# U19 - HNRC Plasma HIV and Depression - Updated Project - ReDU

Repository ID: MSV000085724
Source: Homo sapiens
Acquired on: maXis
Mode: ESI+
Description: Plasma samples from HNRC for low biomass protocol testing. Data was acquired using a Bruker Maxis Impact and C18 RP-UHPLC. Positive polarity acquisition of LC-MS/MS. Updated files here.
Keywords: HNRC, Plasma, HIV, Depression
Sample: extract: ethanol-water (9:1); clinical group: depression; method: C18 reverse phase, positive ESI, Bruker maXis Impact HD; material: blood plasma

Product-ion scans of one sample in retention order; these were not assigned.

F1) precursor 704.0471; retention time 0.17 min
84.0778 (5), 540.0146 (4), 582.0140 (12), 585.3016 (5), 602.0229 (42), 622.0269 (16), 644.0086 (100), 645.0106 (11), 685.9849 (8), 690.0137 (6)

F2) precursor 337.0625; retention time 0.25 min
103.9849 (3), 132.0032 (44), 138.0516 (12), 146.0195 (31), 147.0248 (3), 160.0358 (9), 162.0510 (4), 164.0308 (7), 175.0462 (22), 178.0093 (22), 182.0419 (5), 187.0455 (3), 189.0620 (8), 190.0106 (4), 191.0773 (4), 203.0774 (29), 204.0249 (68), 205.0283 (6), 217.0555 (9), 221.0534 (11), 221.0876 (5), 233.0515 (21), 235.0656 (6), 247.0680 (8), 261.0472 (12), 279.0571 (56), 280.0590 (7), 337.0626 (100)

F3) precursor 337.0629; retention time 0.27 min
103.9832 (6), 132.0028 (63), 138.0513 (14), 146.0192 (32), 160.0348 (11), 164.0297 (8), 169.0349 (8), 175.0467 (23), 177.0609 (6), 178.0094 (19), 182.0444 (7), 189.0615 (11), 203.0414 (5), 203.0765 (23), 204.0259 (80), 205.0276 (6), 217.0577 (9), 221.0527 (8), 231.0559 (19), 233.0498 (15), 235.0685 (11), 247.0694 (9), 261.0490 (12), 279.0571 (74), 280.0621 (7), 289.0652 (9), 317.0570 (14), 337.0630 (100)

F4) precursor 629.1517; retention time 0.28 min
160.0611 (6), 204.0262 (3), 293.0987 (9), 315.0820 (14), 331.0444 (2), 337.0633 (100), 338.0656 (11)

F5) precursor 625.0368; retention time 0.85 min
393.9716 (3), 455.9895 (2), 475.9951 (2), 477.9902 (4), 540.0067 (12), 558.0178 (4), 622.0287 (100), 623.0320 (20)

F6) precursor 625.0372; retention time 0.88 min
393.9716 (3), 455.9875 (3), 475.9936 (3), 477.9904 (5), 540.0060 (13), 558.0164 (4), 622.0290 (100), 623.0320 (19)

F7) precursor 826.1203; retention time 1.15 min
188.0713 (32), 189.0720 (6), 205.0981 (16), 540.0084 (4), 622.0290 (100), 623.0281 (11), 624.0381 (5)

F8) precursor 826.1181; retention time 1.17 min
146.0579 (4), 188.0712 (51), 189.0783 (4), 205.0981 (16), 206.1006 (2), 540.0092 (3), 622.0292 (100), 623.0298 (16), 644.0022 (3)

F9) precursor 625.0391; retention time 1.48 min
393.9715 (2), 455.9877 (2), 475.9945 (3), 477.9900 (5), 540.0074 (13), 558.0170 (4), 622.0291 (100), 623.0318 (20)

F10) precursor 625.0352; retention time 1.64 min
393.9717 (3), 455.9880 (2), 475.9948 (3), 477.9900 (5), 540.0067 (12), 558.0175 (4), 622.0292 (100), 623.0318 (19)

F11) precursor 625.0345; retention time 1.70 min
393.9724 (2), 455.9884 (2), 475.9955 (2), 477.9903 (5), 540.0063 (11), 558.0184 (4), 622.0292 (100), 623.0323 (20)

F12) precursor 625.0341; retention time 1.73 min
393.9720 (3), 455.9881 (2), 475.9948 (3), 477.9903 (4), 540.0060 (12), 558.0170 (4), 622.0289 (100), 623.0317 (20)

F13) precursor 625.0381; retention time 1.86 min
393.9723 (3), 455.9889 (2), 475.9936 (2), 477.9894 (4), 540.0060 (11), 558.0173 (3), 622.0289 (100), 623.0321 (19)

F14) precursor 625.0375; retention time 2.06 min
393.9723 (3), 455.9893 (2), 475.9956 (2), 477.9904 (5), 540.0067 (12), 558.0167 (4), 622.0292 (100), 623.0312 (21)

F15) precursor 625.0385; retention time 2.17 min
393.9708 (2), 455.9884 (2), 475.9933 (3), 477.9897 (4), 540.0065 (12), 558.0176 (4), 622.0287 (100), 623.0322 (20)

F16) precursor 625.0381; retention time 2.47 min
393.9714 (3), 455.9895 (3), 475.9941 (3), 477.9907 (4), 540.0064 (12), 541.0096 (2), 558.0163 (4), 622.0287 (100), 623.0318 (20)

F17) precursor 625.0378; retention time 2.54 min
393.9724 (2), 455.9893 (2), 475.9950 (2), 477.9903 (4), 540.0067 (12), 558.0179 (4), 622.0288 (100), 623.0319 (20)

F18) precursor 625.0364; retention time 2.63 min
393.9727 (3), 455.9879 (2), 475.9956 (2), 477.9897 (5), 540.0061 (12), 558.0166 (4), 622.0288 (100), 623.0312 (20)

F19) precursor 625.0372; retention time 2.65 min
393.9714 (3), 455.9890 (2), 475.9930 (2), 477.9901 (5), 540.0063 (13), 558.0167 (4), 622.0290 (100), 623.0317 (21)

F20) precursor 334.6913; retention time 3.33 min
86.0958 (20), 90.0558 (6), 95.0603 (5), 110.0716 (100), 111.0727 (5), 138.0641 (6), 143.1177 (6), 166.0611 (8), 171.1177 (5), 178.1338 (6), 179.0930 (6), 197.1045 (9), 206.1402 (4), 207.0855 (6), 208.0725 (7), 223.1568 (10), 225.0992 (23), 232.1138 (5), 234.1364 (12), 248.1153 (18), 251.1465 (11), 260.1161 (17), 278.1251 (26), 279.1258 (4), 290.1622 (8), 296.1373 (35), 297.1370 (6), 308.1691 (4)

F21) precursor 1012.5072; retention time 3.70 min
70.0667 (3), 169.0987 (6), 335.2133 (5), 363.2019 (5), 395.2282 (3), 405.2456 (7), 492.2791 (4), 549.3199 (3), 573.3477 (4), 650.3082 (6), 660.3671 (7), 747.3696 (15), 748.3665 (5), 844.4202 (100), 845.4207 (43), 846.4194 (7), 847.4352 (4), 1012.5093 (94)

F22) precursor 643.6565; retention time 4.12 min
86.0968 (13), 110.0716 (19), 167.0930 (5), 173.0936 (7), 173.1294 (100), 174.1313 (9), 175.1186 (8), 195.0885 (4), 201.0873 (11), 201.1246 (36), 202.1268 (5), 224.1158 (6), 234.1014 (3), 251.1505 (4), 252.1109 (13), 272.1633 (11), 305.1605 (6), 322.1899 (11), 323.1922 (3), 337.1971 (3), 365.1941 (8), 401.1983 (4), 448.2401 (3), 451.2322 (5), 494.2360 (4), 537.2779 (4), 565.2747 (4), 580.2767 (9)

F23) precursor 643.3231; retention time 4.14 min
86.0960 (12), 110.0717 (22), 167.0930 (8), 173.0928 (9), 173.1292 (100), 174.1323 (8), 175.1194 (7), 195.0893 (4), 201.0881 (10), 201.1250 (33), 215.1422 (7), 223.1525 (4), 224.1167 (4), 225.1239 (4), 229.1193 (5), 252.1109 (10), 272.1637 (9), 314.1709 (4), 322.1918 (13), 337.1969 (4), 365.1920 (7), 448.2306 (4), 451.2239 (4), 480.2271 (5), 494.2426 (4), 537.2764 (4), 580.2737 (7), 581.2792 (4)

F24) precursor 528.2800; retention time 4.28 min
86.0963 (66), 110.0717 (42), 111.0742 (7), 132.1013 (27), 159.0891 (30), 166.0605 (42), 167.0667 (8), 170.0598 (9), 173.1284 (25), 178.1352 (7), 201.1261 (7), 216.1023 (7), 223.1566 (28), 224.1605 (9), 234.1241 (43), 235.1270 (6), 245.1866 (15), 251.1506 (100), 252.1556 (21), 296.1524 (32), 313.1578 (8), 316.1332 (11), 320.1769 (8), 324.1408 (28), 353.0067 (6), 437.2285 (28), 438.2370 (20), 453.1849 (8)

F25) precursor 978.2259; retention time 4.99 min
209.1282 (5), 357.2037 (67), 358.2071 (12), 375.2130 (9), 644.0092 (100), 645.0142 (15)

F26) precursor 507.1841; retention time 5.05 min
113.9631 (11), 136.9216 (37), 154.9322 (27), 172.9420 (26), 176.9145 (5), 177.9473 (6), 190.9555 (16), 195.9598 (20), 213.9687 (17), 231.9795 (6), 271.2088 (4), 325.1309 (4), 343.1359 (9), 345.1731 (18), 363.1857 (17), 364.1917 (7), 407.1196 (27), 408.1203 (9), 423.0971 (4), 425.1341 (34), 426.1376 (8), 427.1259 (5), 443.1416 (100), 444.1436 (32), 445.1441 (13), 461.1515 (15), 462.1548 (5), 465.1225 (4)

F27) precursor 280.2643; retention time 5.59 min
95.0851 (12), 149.0232 (7), 173.0518 (12), 201.0478 (100), 202.0514 (13), 219.0584 (61), 220.0620 (15), 238.2588 (6)

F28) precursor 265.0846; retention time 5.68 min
152.0629 (14), 153.0661 (3), 165.0699 (15), 166.0747 (7), 167.0859 (100), 168.0891 (17), 169.0929 (2)

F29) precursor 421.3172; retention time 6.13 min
218.1304 (6), 292.2043 (9), 293.1914 (8), 302.1896 (13), 376.2601 (100), 377.2610 (32), 394.2723 (5), 395.2750 (6)

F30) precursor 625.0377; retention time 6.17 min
393.9715 (2), 455.9896 (2), 475.9941 (2), 477.9903 (5), 540.0061 (12), 558.0167 (4), 622.0289 (100), 623.0314 (19)

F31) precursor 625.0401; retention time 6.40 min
393.9701 (3), 455.9874 (2), 475.9945 (2), 477.9898 (5), 540.0059 (12), 558.0174 (4), 622.0287 (100), 623.0318 (20)

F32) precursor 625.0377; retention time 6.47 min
331.9549 (2), 393.9705 (3), 413.9772 (2), 455.9881 (3), 475.9945 (3), 477.9901 (5), 540.0065 (13), 558.0167 (4), 622.0285 (100), 623.0314 (21)

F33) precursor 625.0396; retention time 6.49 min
393.9720 (3), 455.9876 (3), 475.9962 (3), 477.9892 (5), 540.0068 (14), 558.0179 (4), 622.0286 (100), 623.0319 (21)

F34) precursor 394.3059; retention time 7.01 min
90.0536 (14), 114.0663 (3), 132.0765 (100), 133.0808 (6), 280.1176 (3), 369.1997 (5), 379.3118 (12), 380.3232 (3), 394.3006 (3)

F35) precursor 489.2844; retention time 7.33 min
171.1174 (5), 211.0967 (5), 489.2819 (100)

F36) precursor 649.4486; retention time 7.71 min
204.0601 (4), 449.2560 (3), 649.4484 (100)

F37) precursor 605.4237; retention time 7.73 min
204.5253 (3), 240.1221 (6), 605.4286 (100)

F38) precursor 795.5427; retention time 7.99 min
153.0909 (5), 795.5424 (100)

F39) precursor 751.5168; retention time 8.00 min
491.3684 (4), 493.3938 (7), 751.5185 (100)

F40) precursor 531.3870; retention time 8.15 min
343.1846 (4), 531.3860 (100)

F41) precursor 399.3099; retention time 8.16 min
219.0667 (2), 287.1240 (4), 311.2952 (10), 379.3146 (2), 397.2329 (2), 399.3082 (100)

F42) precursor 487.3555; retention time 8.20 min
133.1037 (5), 173.1260 (4), 281.2474 (8), 282.2542 (4), 487.3606 (100)

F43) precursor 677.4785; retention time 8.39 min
505.3055 (2), 677.4826 (100)

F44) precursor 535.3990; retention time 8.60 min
131.0833 (5), 227.1880 (5), 294.2486 (7), 339.2522 (100), 340.2553 (13), 475.3150 (7), 535.3962 (16)

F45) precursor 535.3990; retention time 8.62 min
219.1339 (4), 259.1771 (3), 339.2513 (100), 340.2546 (22), 363.2895 (4), 391.2838 (4), 499.3339 (4), 533.3795 (5), 535.3972 (22)

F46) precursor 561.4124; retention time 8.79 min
337.2404 (7), 339.1778 (6), 339.2507 (5), 521.3120 (5), 559.3457 (5), 559.3964 (30), 561.4138 (100)

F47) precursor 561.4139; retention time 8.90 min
281.1694 (2), 283.1912 (3), 313.2174 (2), 339.2491 (3), 522.3115 (2), 525.3004 (2), 543.4037 (4), 559.1327 (18), 559.3277 (2), 559.4086 (22), 561.4135 (100)

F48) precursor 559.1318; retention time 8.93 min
73.0485 (3), 123.0448 (2), 223.0616 (8), 224.0634 (3), 225.0601 (5), 226.0501 (1), 227.0413 (3), 266.9961 (2), 281.1669 (1), 282.0593 (2), 283.0516 (3), 285.0123 (1), 286.0074 (2), 287.0081 (5), 299.0618 (4), 300.0649 (3), 301.0632 (8), 339.2522 (3), 343.0154 (1), 355.0698 (3), 356.0703 (4), 357.0677 (9), 358.0656 (4), 359.0673 (1), 372.1024 (1), 557.3793 (2), 557.4230 (2), 559.1323 (100)

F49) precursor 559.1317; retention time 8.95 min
73.0452 (4), 223.0626 (9), 224.0685 (4), 225.0622 (9), 226.0435 (3), 227.0415 (6), 268.9926 (2), 281.0527 (4), 281.1724 (7), 282.0554 (4), 283.0542 (3), 285.0114 (6), 286.0101 (4), 287.0110 (3), 298.0794 (2), 299.0606 (6), 300.0645 (4), 301.0617 (6), 302.0577 (6), 339.2563 (5), 355.0688 (4), 356.0749 (3), 357.0673 (13), 559.1318 (100)

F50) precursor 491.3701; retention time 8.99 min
121.1004 (4), 140.0673 (4), 191.1026 (6), 209.1149 (4), 265.1839 (4), 268.1466 (4), 489.2438 (6), 489.3539 (19), 491.3725 (100)

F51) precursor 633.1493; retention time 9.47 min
184.8901 (4), 223.0656 (11), 225.0636 (10), 287.0067 (5), 299.0692 (5), 301.0661 (4), 355.0668 (9), 356.0740 (7), 357.0685 (22), 358.0690 (4), 360.0277 (3), 361.0286 (3), 371.1008 (4), 373.1041 (9), 461.3305 (3), 631.4431 (4), 631.4998 (3), 633.1501 (100)
